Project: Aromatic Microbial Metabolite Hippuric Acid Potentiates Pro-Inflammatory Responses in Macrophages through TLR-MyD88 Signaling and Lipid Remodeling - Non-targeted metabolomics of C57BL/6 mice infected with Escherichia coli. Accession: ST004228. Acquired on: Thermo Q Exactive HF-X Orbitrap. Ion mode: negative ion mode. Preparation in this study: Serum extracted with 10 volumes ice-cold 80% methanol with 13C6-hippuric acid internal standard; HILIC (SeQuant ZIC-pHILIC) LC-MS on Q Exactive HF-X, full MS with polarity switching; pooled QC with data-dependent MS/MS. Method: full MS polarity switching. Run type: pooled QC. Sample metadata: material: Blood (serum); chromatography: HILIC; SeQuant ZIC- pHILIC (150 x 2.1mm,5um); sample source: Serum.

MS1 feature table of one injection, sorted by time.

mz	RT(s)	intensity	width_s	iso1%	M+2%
174.9567	443	8.2e5	15	-	-
142.9985	443	7.0e5	30	-	-
257.9249	443	3.5e5	29	-	-
163.8403	443	3.2e5	20	-	-
88.0405	445	3.4e6	6	-	-
92.9280	445	3.2e6	10	-	-
330.9190	445	2.4e6	27	22	36
312.9085	445	2.0e6	28	23	38
198.9544	445	8.5e5	10	-	-
329.9227	445	5.4e5	29	-	-
311.9122	445	4.9e5	30	-	-
304.0160	445	3.9e5	24	-	-
231.0456	445	3.8e5	10	-	-
259.9208	445	2.8e5	22	-	-
440.8724	445	2.2e5	10	-	-
380.9055	445	2.1e5	8	-	-
94.9251	446	2.2e6	8	-	-
129.0193	446	2.0e6	8	-	-
276.9317	446	5.3e5	28	-	-
166.8347	446	3.0e5	8	-	-
306.0131	446	3.0e5	22	-	-
166.8367	446	2.5e5	11	-	-
164.8378	446	2.1e5	8	-	-
165.0404	447	4.0e6	8	4	-
70.9460	447	2.1e6	12	-	-
72.9431	447	2.0e6	7	-	-
120.0698	447	9.9e5	13	-	-
164.8395	447	9.5e5	9	-	-
162.8424	447	9.1e5	9	-	-
150.0327	447	8.1e5	8	-	-
252.9417	447	4.9e5	18	-	-
74.9402	447	4.4e5	11	-	-
152.0297	447	2.6e5	9	-	-
360.0497	447	2.5e5	11	-	-
254.9388	447	2.4e5	15	-	-
108.9019	447	2.2e5	11	-	-
234.9312	447	2.2e5	10	-	-
134.8946	448	3.4e6	6	-	-
324.0726	448	2.9e6	8	14	-
196.0649	448	2.4e6	6	8	-
287.0522	448	2.0e6	9	10	-
258.9211	448	1.5e6	29	-	-
229.0485	448	1.1e6	10	-	-
111.0199	448	9.3e5	10	-	-
174.9566	448	8.7e5	11	-	-
152.9958	448	6.8e5	6	-	-
290.0883	448	3.4e5	9	-	-
165.8373	448	3.3e5	22	-	-
144.0301	448	3.0e5	9	-	-
100.9710	448	2.7e5	25	-	-
269.0143	448	2.7e5	7	-	-
319.0452	448	2.1e5	4	-	-
152.8837	448	2.1e5	17	-	-
130.9572	449	1.9e6	10	-	-
84.0091	449	1.8e6	12	-	-
226.0126	449	4.3e5	57	-	-
247.0606	449	4.3e5	42	-	-
177.0404	449	4.0e5	15	-	-
313.0568	449	3.5e5	8	-	-
145.0506	449	2.2e5	20	-	-
129.0193	450	3.2e6	10	5	-
239.0037	450	3.0e6	7	3	-
346.1621	450	6.8e5	9	16	-
238.0073	450	5.9e5	8	-	-
132.8678	450	5.5e5	53	-	-
135.0270	450	5.0e5	8	-	-
135.0259	450	2.4e5	8	-	-
216.0877	450	2.4e5	10	-	-
160.8421	451	3.7e6	3	-	-
162.8391	451	3.5e6	3	-	-
191.0198	451	3.2e6	8	-	-
334.9917	451	1.5e6	6	7	-
87.0088	451	1.2e6	40	-	-
136.8916	451	1.2e6	44	-	-
164.8361	451	1.1e6	12	-	-
145.0142	451	7.2e5	50	-	-
315.9846	451	5.1e5	8	-	-
230.1034	451	4.3e5	7	-	-
209.0303	451	4.1e5	51	-	-
135.8947	451	3.6e5	40	-	-
333.9954	451	3.2e5	6	-	-
153.8686	451	2.8e5	7	-	-
184.0710	451	2.7e5	7	-	-
316.9810	452	2.1e6	7	-	-
279.0530	452	1.7e6	6	-	-
111.0087	452	5.0e5	109	-	-
278.0566	452	4.3e5	6	-	-
308.9953	452	4.2e5	6	-	-
394.9583	452	4.2e5	7	-	-
254.8821	452	3.0e5	9	-	-
140.0717	452	2.6e5	63	-	-
327.0571	452	2.6e5	6	-	-
252.8842	452	2.5e5	8	-	-
192.9885	452	2.2e5	6	-	-
184.0615	452	2.2e5	43	-	-
390.9817	452	2.1e5	8	-	-
76.9701	454	1.0e6	18	-	-
149.0455	455	1.3e6	7	6	-
303.0584	455	9.9e5	7	-	-
323.0793	455	4.7e5	9	-	-
